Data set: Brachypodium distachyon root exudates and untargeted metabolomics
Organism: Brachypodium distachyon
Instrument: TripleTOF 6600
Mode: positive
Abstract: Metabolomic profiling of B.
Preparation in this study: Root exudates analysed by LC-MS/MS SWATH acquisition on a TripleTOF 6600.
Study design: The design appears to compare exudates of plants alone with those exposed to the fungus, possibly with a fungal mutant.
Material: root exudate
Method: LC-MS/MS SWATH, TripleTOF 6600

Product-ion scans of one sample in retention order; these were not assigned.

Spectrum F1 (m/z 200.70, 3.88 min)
# big peaks (> 20 %)
70.0649, 100.0748, 101.0778, 197.0647, 198.0590
# mid-size peaks (5–20 %)
56.0492, 57.0553, 71.0679, 87.0648, 102.0824, 114.0898, 115.0936, 153.0390, 154.0316

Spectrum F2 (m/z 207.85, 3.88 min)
# big peaks (> 20 %)
72.0799, 100.0760, 159.9898, 174.0064, 175.0048, 196.0614
# mid-size peaks (5–20 %)
55.0531, 70.0641, 84.0428, 108.0287, 152.0323, 152.0509, 193.9555, 197.0672

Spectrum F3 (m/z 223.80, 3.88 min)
# big peaks (> 20 %)
84.0444, 100.0764, 112.0500, 219.0449, 220.0379
# mid-size peaks (5–20 %)
70.0629, 72.0806, 114.0887, 116.0696, 152.0548, 174.0020, 196.0608, 218.0304, 221.0423

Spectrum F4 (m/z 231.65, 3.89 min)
# big peaks (> 20 %)
72.0794, 100.0755, 112.0490, 152.0538
# mid-size peaks (5–20 %)
56.0466, 70.0646, 74.9299, 110.0336, 114.0896, 135.0271, 152.9402, 171.0756, 196.0553
# small peaks (≤ 5 %)
125.0690

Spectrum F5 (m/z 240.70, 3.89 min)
# big peaks (> 20 %)
148.9609, 163.9839, 196.0619, 218.0301
# mid-size peaks (5–20 %)
70.0649, 85.9714, 100.0753, 112.0498, 149.9607, 150.9567, 152.0376, 164.9852, 165.9816, 174.0037

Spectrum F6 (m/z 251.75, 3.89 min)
# big peaks (> 20 %)
174.0046, 196.0618, 218.0301, 234.0073
# mid-size peaks (5–20 %)
100.0756, 114.0913, 152.0359, 175.0049, 176.0027, 189.9831, 197.0633, 198.0608, 219.0322, 220.0271

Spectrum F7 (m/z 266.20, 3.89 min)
# big peaks (> 20 %)
196.0619
# mid-size peaks (5–20 %)
100.0747, 101.9486, 179.9610
# small peaks (≤ 5 %)
114.0897, 197.0630

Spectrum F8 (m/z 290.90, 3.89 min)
# big peaks (> 20 %)
196.0620, 218.0380
# mid-size peaks (5–20 %)
100.0747, 114.0898, 174.0041, 197.0645, 198.0583, 219.0338, 220.0287
# small peaks (≤ 5 %)
234.0070

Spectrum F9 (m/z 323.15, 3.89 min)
# big peaks (> 20 %)
136.0602, 196.0619, 234.0074
# mid-size peaks (5–20 %)
98.9827, 100.0742, 114.0897, 137.0620, 163.9834, 179.9613, 197.0651, 198.0585, 218.0313
# small peaks (≤ 5 %)
116.0680, 241.9978

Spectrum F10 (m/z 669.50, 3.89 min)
# big peaks (> 20 %)
196.0681, 218.0457, 234.0181, 391.1150, 413.0930, 429.0673, 608.1457
# mid-size peaks (5–20 %)
198.0592, 236.0141, 402.0986, 414.0941, 415.0880, 609.1479, 624.1190

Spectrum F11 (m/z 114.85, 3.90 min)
# big peaks (> 20 %)
55.0542, 56.0498, 57.0570, 58.0652, 62.9890, 70.0650, 72.0809, 81.9893
# mid-size peaks (5–20 %)
74.9810, 82.9933, 95.0225, 101.9989, 102.9689, 112.0476

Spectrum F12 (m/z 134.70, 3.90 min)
# big peaks (> 20 %)
92.0234, 119.0347
# mid-size peaks (5–20 %)
58.9878, 62.9893, 65.0136, 67.0280, 94.0386
# small peaks (≤ 5 %)
74.9771, 81.9884, 82.9908, 120.0361
